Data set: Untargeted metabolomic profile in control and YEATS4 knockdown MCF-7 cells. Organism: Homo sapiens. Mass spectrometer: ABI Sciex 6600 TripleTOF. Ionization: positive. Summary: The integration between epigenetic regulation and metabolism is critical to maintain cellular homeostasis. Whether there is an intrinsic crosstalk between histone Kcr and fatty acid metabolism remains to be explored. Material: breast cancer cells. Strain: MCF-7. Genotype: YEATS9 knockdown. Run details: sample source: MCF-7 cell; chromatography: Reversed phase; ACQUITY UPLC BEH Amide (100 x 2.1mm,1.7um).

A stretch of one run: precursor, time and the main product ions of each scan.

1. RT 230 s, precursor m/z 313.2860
- Strong [> 10 %]: 45.047 / 57.073 / 69.070 / 71.084 / 81.073 / 87.026 / 102.933 / 109.071 / 136.069 / 137.053 / 154.935 / 171.018 / 193.016 / 196.946 / 197.049 / 198.977 / 199.987 / 202.070 / 203.004 / 203.920 / 214.969 / 217.076 / 218.098 / 219.066 / 222.189 / 223.030 / 225.773 / 226.970 / 248.922 / 249.093 / 252.250 / 254.088 / 259.138 / 287.114 / 304.861 / 309.934

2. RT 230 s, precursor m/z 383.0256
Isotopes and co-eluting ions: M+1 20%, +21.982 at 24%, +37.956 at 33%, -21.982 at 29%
- Strong [> 10 %]: 47.941 / 86.922 / 88.054 / 110.044 / 114.066 / 141.177 / 144.035 / 149.992 / 210.984 / 214.969 / 216.114 / 220.961 / 226.959 / 228.998 / 234.968 / 236.961 / 238.972 / 248.091 / 248.984 / 250.979 / 254.958 / 264.998 / 267.263 / 268.992 / 278.954 / 282.066 / 286.064 / 286.985 / 292.999 / 308.242 / 323.007 / 323.992 / 339.195 / 341.041 / 341.274 / 376.740

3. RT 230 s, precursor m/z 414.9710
- Strong [> 10 %]: 169.881 / 214.963 / 256.975 / 282.914 / 312.933
- Weak [≤ 10 %]: 114.072 / 132.948 / 136.911 / 166.110 / 195.213 / 223.177 / 239.757 / 252.976 / 262.989 / 270.931 / 274.969 / 289.022 / 292.744 / 296.907 / 298.998 / 300.933 / 301.086 / 302.202 / 305.885 / 306.079 / 306.958 / 307.808 / 317.940 / 322.991 / 325.003 / 339.920 / 342.930 / 351.749 / 353.005 / 355.017 / 371.340

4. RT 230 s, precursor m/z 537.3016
- Strong [> 10 %]: 73.045 / 95.086 / 95.966 / 136.985 / 147.068 / 149.050 / 155.012 / 160.091 / 177.040 / 222.092 / 233.969 / 247.087 / 256.970 / 266.068 / 281.066 / 282.066 / 282.290 / 313.293 / 341.033 / 342.920 / 359.256 / 384.966 / 391.439 / 393.268 / 409.280 / 414.967 / 416.064 / 416.967 / 434.273 / 436.440 / 447.183 / 465.878 / 474.976 / 476.991 / 495.944 / 504.150

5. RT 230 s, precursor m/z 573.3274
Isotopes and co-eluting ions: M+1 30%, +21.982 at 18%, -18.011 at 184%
- Strong [> 10 %]: 155.014 / 313.286
- Weak [≤ 10 %]: 239.242 / 261.046 / 314.297 / 317.073 / 335.092 / 393.257 / 401.310 / 537.316

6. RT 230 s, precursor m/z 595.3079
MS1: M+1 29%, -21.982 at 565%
- Strong [> 10 %]: 155.016 / 239.235 / 283.037 / 313.298 / 415.241 / 595.302
- Weak [≤ 10 %]: 62.955 / 88.015 / 101.059 / 104.887 / 170.899 / 203.060 / 264.251 / 265.010 / 291.833 / 317.066 / 323.795 / 353.282 / 357.061 / 385.258 / 393.254 / 394.244 / 396.917 / 401.302 / 403.806 / 414.967 / 428.208 / 437.665 / 438.986 / 443.819 / 444.993 / 474.998 / 492.991 / 532.959 / 577.325 / 579.758

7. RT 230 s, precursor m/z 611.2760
- Strong [> 10 %]: 355.086 / 356.079 / 595.312 / 611.280
- Weak [≤ 10 %]: 46.041 / 101.134 / 211.775 / 221.095 / 222.090 / 236.839 / 281.073 / 282.057 / 357.072 / 373.056 / 401.978 / 404.809 / 405.219 / 407.713 / 408.985 / 409.303 / 415.253 / 431.209 / 465.777 / 467.213 / 470.914 / 471.802 / 475.007 / 488.946 / 490.081 / 548.939 / 549.911 / 550.979 / 551.359 / 578.135 / 582.581 / 593.370

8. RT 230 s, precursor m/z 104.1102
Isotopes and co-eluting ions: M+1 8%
- Strong [> 10 %]: 44.051 / 45.035 / 58.066 / 59.075 / 60.081 / 104.111
- Weak [≤ 10 %]: 42.032 / 43.007 / 96.112

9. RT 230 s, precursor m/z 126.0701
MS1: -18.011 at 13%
- Strong [> 10 %]: 41.010 / 42.032 / 42.981 / 45.033 / 53.009 / 54.080 / 55.057 / 55.982 / 57.909 / 58.065 / 59.074 / 60.086 / 61.019 / 63.954 / 65.992 / 69.054 / 70.034 / 71.069 / 71.939 / 74.096 / 75.015 / 78.026 / 78.981 / 81.048 / 83.013 / 84.003 / 84.998 / 92.025 / 94.037 / 95.023 / 96.114 / 104.108 / 105.036 / 108.042 / 109.046 / 113.011

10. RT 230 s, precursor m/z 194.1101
- Strong [> 10 %]: 44.050 / 59.063 / 70.068 / 81.033 / 86.061 / 93.050 / 94.061 / 94.941 / 105.070 / 106.049 / 116.070 / 121.083 / 124.050 / 135.061 / 136.066 / 136.842 / 137.079 / 138.903 / 142.922 / 143.110 / 145.020 / 147.136 / 148.102 / 149.048 / 149.907 / 150.869 / 151.123 / 152.087 / 155.950 / 159.979 / 163.018 / 163.964 / 164.899 / 165.014 / 177.032 / 186.953

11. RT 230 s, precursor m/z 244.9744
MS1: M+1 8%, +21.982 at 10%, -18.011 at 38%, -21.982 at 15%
- Strong [> 10 %]: 85.011 / 102.038 / 102.970 / 112.055 / 113.057 / 116.073 / 142.031 / 154.939 / 163.061
- Weak [≤ 10 %]: 49.987 / 59.062 / 70.068 / 80.055 / 81.053 / 82.026 / 84.046 / 86.035 / 87.914 / 95.033 / 96.033 / 100.987 / 108.052 / 111.031 / 112.930 / 114.045 / 115.137 / 124.026 / 125.041 / 133.081 / 148.041 / 151.050 / 155.049 / 156.059 / 167.053 / 198.967 / 202.066

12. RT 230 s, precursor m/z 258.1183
- Strong [> 10 %]: 98.976 / 126.071
- Weak [≤ 10 %]: 154.940

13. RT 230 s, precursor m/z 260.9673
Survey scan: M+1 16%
- Strong [> 10 %]: 98.976 / 99.984 / 102.970 / 126.069
- Weak [≤ 10 %]: 85.033 / 88.081 / 95.062 / 109.035 / 113.011 / 116.922 / 117.064 / 118.069 / 136.062 / 153.062 / 158.050 / 158.932 / 175.067 / 178.139 / 182.073 / 184.041 / 185.026 / 186.037 / 189.034 / 192.241 / 193.062 / 196.030 / 196.952 / 197.226 / 198.076 / 198.207 / 200.879 / 201.072 / 201.762 / 202.034 / 207.852 / 245.997

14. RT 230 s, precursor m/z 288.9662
- Strong [> 10 %]: 46.068 / 56.049 / 72.045 / 74.038 / 100.042 / 101.027 / 130.088 / 134.965 / 146.923 / 154.937 / 156.064 / 156.925 / 171.156 / 174.077 / 186.895 / 188.086 / 191.889 / 192.011 / 194.222 / 195.810 / 195.950 / 196.960 / 197.130 / 198.957 / 199.112 / 201.964 / 203.090 / 204.048 / 216.958 / 226.081 / 228.913 / 229.111 / 230.108 / 231.121 / 234.962 / 264.230

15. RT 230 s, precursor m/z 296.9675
- Strong [> 10 %]: 46.066 / 154.942 / 160.920 / 165.061 / 196.948 / 214.963
- Weak [≤ 10 %]: 47.073 / 55.999 / 62.070 / 98.976 / 149.964 / 153.154 / 159.210 / 165.168 / 172.946 / 190.104 / 191.136 / 192.027 / 193.946 / 194.934 / 195.916 / 196.144 / 197.138 / 197.963 / 198.971 / 200.035 / 200.815 / 209.126 / 219.051 / 225.117 / 227.092 / 232.967 / 252.210 / 261.069 / 265.012 / 282.808

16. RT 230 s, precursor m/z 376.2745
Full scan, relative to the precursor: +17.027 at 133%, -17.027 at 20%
- Strong [> 10 %]: 46.067 / 55.964 / 136.062 / 167.073 / 168.970 / 181.019 / 184.954 / 186.983 / 194.099 / 214.961 / 232.971 / 234.275 / 234.903 / 237.047 / 238.788 / 238.981 / 242.098 / 242.914 / 243.725 / 244.980 / 245.257 / 245.977 / 247.899 / 248.142 / 248.882 / 251.166 / 252.152 / 256.716 / 256.975 / 259.052 / 259.996 / 261.955 / 275.006 / 302.195 / 316.988 / 362.101

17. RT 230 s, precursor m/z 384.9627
- Strong [> 10 %]: 117.067 / 122.075 / 127.096 / 156.934 / 159.158 / 187.101 / 212.993 / 229.158 / 239.153 / 240.993 / 250.979 / 252.987 / 258.979 / 261.773 / 262.991 / 265.955 / 272.168 / 272.876 / 273.150 / 276.168 / 279.130 / 280.988 / 281.102 / 281.962 / 282.333 / 284.081 / 285.910 / 286.186 / 294.985 / 295.207 / 296.943 / 312.930 / 323.002 / 324.954 / 340.911 / 370.314

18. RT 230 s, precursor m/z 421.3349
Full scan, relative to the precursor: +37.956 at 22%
- Strong [> 10 %]: 96.045 / 99.083 / 256.952 / 275.176 / 277.232 / 282.323 / 283.162 / 283.946 / 284.993 / 286.745 / 287.692 / 287.809 / 288.881 / 290.273 / 290.943 / 293.216 / 293.350 / 294.222 / 296.074 / 296.275 / 296.742 / 298.010 / 301.030 / 302.192 / 304.275 / 304.932 / 306.970 / 308.173 / 308.758 / 312.761 / 313.724 / 335.054 / 360.912 / 376.280 / 380.026 / 402.249

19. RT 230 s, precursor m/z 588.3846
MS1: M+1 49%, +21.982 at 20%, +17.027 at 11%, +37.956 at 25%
- Strong [> 10 %]: 311.269
- Weak [≤ 10 %]: 155.016 / 237.233 / 335.090 / 391.242 / 535.304 / 553.298

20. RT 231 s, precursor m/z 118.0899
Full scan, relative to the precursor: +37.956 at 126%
- Strong [> 10 %]: 58.066 / 59.077 / 118.091
- Weak [≤ 10 %]: 91.059

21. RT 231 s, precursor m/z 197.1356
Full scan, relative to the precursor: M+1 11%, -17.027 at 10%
- Strong [> 10 %]: 82.068 / 142.956 / 151.126 / 197.132
- Weak [≤ 10 %]: 70.067 / 84.014 / 87.013 / 125.010 / 127.091 / 132.964 / 152.069

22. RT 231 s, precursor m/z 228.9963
- Strong [> 10 %]: 44.052 / 45.046 / 46.055 / 55.054 / 56.971 / 69.070 / 70.067 / 72.084 / 74.939 / 82.066 / 86.099 / 98.979 / 100.047 / 102.930 / 116.074 / 138.959 / 142.959 / 146.926 / 151.126 / 152.017 / 154.879 / 156.083 / 156.973 / 157.814 / 157.948 / 158.827 / 158.955 / 159.064 / 161.097 / 162.056 / 168.169 / 169.023 / 169.886 / 183.108 / 186.905 / 212.045

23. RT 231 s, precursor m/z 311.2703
- Strong [> 10 %]: 41.015 / 61.062 / 67.058 / 69.070 / 70.068 / 78.985 / 81.068 / 83.092 / 86.102 / 95.089 / 97.105 / 100.080 / 116.074 / 135.121 / 137.048 / 142.858 / 143.008 / 151.906 / 156.953 / 182.987 / 191.025 / 199.963 / 208.901 / 210.986 / 223.969 / 224.933 / 229.002 / 230.041 / 231.038 / 237.296 / 251.991 / 266.017 / 269.077 / 293.175 / 303.895 / 311.272

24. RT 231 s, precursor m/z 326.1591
- Strong [> 10 %]: 194.109
- Weak [≤ 10 %]: 118.993 / 195.008 / 198.985

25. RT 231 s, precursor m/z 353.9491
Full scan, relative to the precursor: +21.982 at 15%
- Strong [> 10 %]: 59.063 / 74.932 / 98.983 / 106.871 / 136.064 / 154.081 / 167.915 / 190.092 / 198.983 / 199.987 / 208.243 / 214.956 / 221.977 / 230.163 / 232.135 / 232.954 / 234.152 / 236.051 / 236.948 / 237.279 / 237.994 / 240.086 / 240.954 / 256.973 / 264.043 / 270.973 / 273.805 / 285.912 / 293.998 / 294.690 / 312.923 / 313.906 / 334.874 / 337.092 / 340.929 / 341.913

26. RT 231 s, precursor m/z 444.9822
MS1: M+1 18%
- Strong [> 10 %]: 70.051 / 175.221 / 197.142 / 214.932 / 228.879 / 232.943 / 262.228 / 265.229 / 286.143 / 300.967 / 311.966 / 312.935 / 323.002 / 325.008 / 330.948 / 343.737 / 354.951 / 384.957 / 385.379 / 402.985 / 418.119
- Weak [≤ 10 %]: 286.352 / 286.983 / 288.718 / 289.359 / 289.964 / 290.953 / 299.165 / 300.706 / 303.114 / 303.768 / 303.868 / 323.214 / 324.276 / 324.906 / 327.030

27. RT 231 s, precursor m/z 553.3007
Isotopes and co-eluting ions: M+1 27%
- Strong [> 10 %]: 98.990 / 109.108 / 111.086 / 149.134 / 155.014 / 219.214 / 237.233 / 243.037 / 311.269 / 317.078 / 399.292 / 431.031 / 535.275
- Weak [≤ 10 %]: 61.932 / 95.085 / 97.070 / 121.058 / 123.119 / 131.112 / 135.125 / 137.135 / 312.938 / 326.685 / 341.254 / 356.040 / 368.982 / 381.282 / 383.753 / 391.236 / 395.691 / 414.955 / 416.176 / 435.369 / 499.038 / 500.550 / 553.298

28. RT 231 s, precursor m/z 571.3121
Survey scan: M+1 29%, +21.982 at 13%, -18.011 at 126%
- Strong [> 10 %]: 155.016 / 237.231 / 311.267
- Weak [≤ 10 %]: 71.052 / 83.090 / 95.088 / 317.073 / 335.087 / 378.983 / 391.245 / 399.289 / 450.977 / 535.295 / 536.264

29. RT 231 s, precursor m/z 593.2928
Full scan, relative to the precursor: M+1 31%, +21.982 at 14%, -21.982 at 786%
- Strong [> 10 %]: 171.024 / 199.247 / 203.066 / 219.222 / 225.081 / 251.060 / 265.014 / 269.926 / 283.028 / 298.082 / 307.214 / 311.267 / 382.919 / 413.219 / 451.013 / 451.386 / 485.128 / 490.044 / 496.903 / 575.145 / 575.294 / 593.287
- Weak [≤ 10 %]: 431.229 / 433.494 / 434.806 / 435.272 / 436.472 / 437.671 / 440.271 / 440.728 / 442.065 / 443.210 / 443.852 / 444.975 / 446.286 / 447.240

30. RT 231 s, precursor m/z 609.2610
- Strong [> 10 %]: 429.183 / 593.284 / 609.253
- Weak [≤ 10 %]: 146.117 / 214.096 / 353.219 / 419.718 / 421.947 / 423.007 / 423.993 / 445.980 / 449.913 / 450.900 / 451.715 / 453.057 / 455.330 / 455.960 / 457.705 / 458.268 / 459.008 / 459.912 / 460.714 / 461.912 / 462.078 / 462.399 / 463.975 / 465.229 / 466.263 / 487.012 / 488.937 / 504.930 / 512.932 / 532.508 / 549.015 / 579.407 / 582.384

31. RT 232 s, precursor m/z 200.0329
- Strong [> 10 %]: 98.978 / 118.069 / 119.076 / 154.046
- Weak [≤ 10 %]: 54.987 / 91.056

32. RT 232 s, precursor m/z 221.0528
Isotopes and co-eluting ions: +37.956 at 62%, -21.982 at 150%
- Strong [> 10 %]: 76.023 / 91.056 / 98.976 / 118.066 / 119.078 / 137.084 / 141.018 / 154.044 / 158.086
- Weak [≤ 10 %]: 54.990 / 59.050 / 71.958 / 78.921 / 102.971 / 133.072 / 135.079 / 138.933 / 139.075 / 140.146 / 141.984 / 143.056 / 144.065 / 148.072 / 149.998 / 151.865 / 155.941 / 157.967 / 162.094 / 175.106 / 176.169 / 177.148 / 178.111 / 180.958 / 182.056 / 189.096 / 204.062

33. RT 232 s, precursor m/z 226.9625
- Strong [> 10 %]: 69.070 / 70.063 / 74.026 / 82.066 / 84.086 / 84.997 / 95.049 / 96.048 / 96.927 / 98.979 / 103.013 / 110.084 / 111.072 / 113.008 / 121.029 / 122.983 / 129.101 / 135.100 / 144.923 / 151.088 / 153.069 / 154.942 / 155.850 / 156.060 / 156.203 / 163.051 / 164.061 / 164.834 / 165.839 / 168.147 / 169.151 / 177.983 / 180.073 / 181.143 / 193.838 / 200.958

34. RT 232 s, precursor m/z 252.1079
- Strong [> 10 %]: 56.966 / 100.993 / 128.990
- Weak [≤ 10 %]: 95.062 / 122.978 / 136.072 / 145.075 / 155.121 / 166.128 / 170.016 / 178.111 / 180.116 / 206.107

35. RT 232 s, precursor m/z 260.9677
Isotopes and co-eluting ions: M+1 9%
- Strong [> 10 %]: 52.017 / 56.963 / 76.007 / 84.083 / 98.976 / 99.974 / 100.989 / 102.973 / 113.034 / 118.054 / 128.986 / 141.035 / 157.031 / 171.968 / 172.955 / 178.164 / 179.984 / 180.884 / 181.108 / 181.816 / 183.179 / 184.956 / 185.874 / 187.028 / 187.166 / 188.881 / 190.084 / 191.060 / 196.885 / 197.116 / 198.068 / 198.238 / 200.228 / 206.105 / 229.956 / 252.150

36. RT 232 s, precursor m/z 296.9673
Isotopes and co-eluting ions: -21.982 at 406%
- Strong [> 10 %]: 42.032 / 47.070 / 56.997 / 60.053 / 69.025 / 72.954 / 89.091 / 98.985 / 101.853 / 107.074 / 148.995 / 150.021 / 154.942 / 161.040 / 166.906 / 170.049 / 172.029 / 172.942 / 181.956 / 183.065 / 184.001 / 185.788 / 195.934 / 196.948 / 204.112 / 214.961 / 219.886 / 222.015 / 223.143 / 223.941 / 224.103 / 229.230 / 242.245 / 249.843 / 281.059 / 283.042

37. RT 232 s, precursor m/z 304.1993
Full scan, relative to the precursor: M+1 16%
- Strong [> 10 %]: 44.050 / 69.070 / 74.061 / 85.034 / 86.100 / 113.067 / 191.113
- Weak [≤ 10 %]: 46.065 / 53.931 / 60.045 / 61.058 / 72.893 / 81.058 / 83.067 / 87.110 / 90.058 / 98.979 / 111.123 / 112.046 / 125.120 / 130.055 / 132.160 / 135.085 / 142.135 / 152.109 / 155.072 / 161.910 / 187.151 / 187.990 / 188.165 / 194.161 / 194.781 / 214.963 / 215.144 / 218.004 / 222.015

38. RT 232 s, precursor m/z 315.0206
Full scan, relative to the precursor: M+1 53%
- Strong [> 10 %]: 40.923 / 59.042 / 61.035 / 91.989 / 98.979 / 100.022 / 111.118 / 114.144 / 125.857 / 130.063 / 134.044 / 137.054 / 138.050 / 146.033 / 152.074 / 154.933 / 161.067 / 170.969 / 195.006 / 198.975 / 216.145 / 221.178 / 222.046 / 232.924 / 235.218 / 236.042 / 236.943 / 237.994 / 250.779 / 255.129 / 256.982 / 270.120 / 271.990 / 278.954 / 287.116 / 296.958

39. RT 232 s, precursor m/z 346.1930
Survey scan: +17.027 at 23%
- Strong [> 10 %]: 70.067 / 82.006 / 84.053 / 98.987 / 117.943 / 119.122 / 136.069 / 138.037 / 138.958 / 146.928 / 152.073 / 156.946 / 159.027 / 169.142 / 173.007 / 181.057 / 190.920 / 196.060 / 198.965 / 209.080 / 213.956 / 214.959 / 221.197 / 226.961 / 232.937 / 235.938 / 237.968 / 242.168 / 242.781 / 243.013 / 243.993 / 244.989 / 262.939 / 263.938 / 304.908 / 313.390

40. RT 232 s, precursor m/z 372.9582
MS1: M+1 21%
- Strong [> 10 %]: 46.068 / 58.077 / 68.990 / 116.070 / 123.064 / 129.058 / 131.038 / 137.056 / 147.897 / 148.102 / 152.175 / 156.953 / 160.944 / 165.992 / 169.142 / 172.909 / 184.944 / 187.133 / 197.128 / 198.983 / 199.983 / 202.962 / 214.125 / 214.973 / 218.954 / 228.941 / 240.912 / 256.966 / 260.983 / 263.135 / 267.135 / 270.927 / 272.015 / 280.150 / 290.984 / 312.940
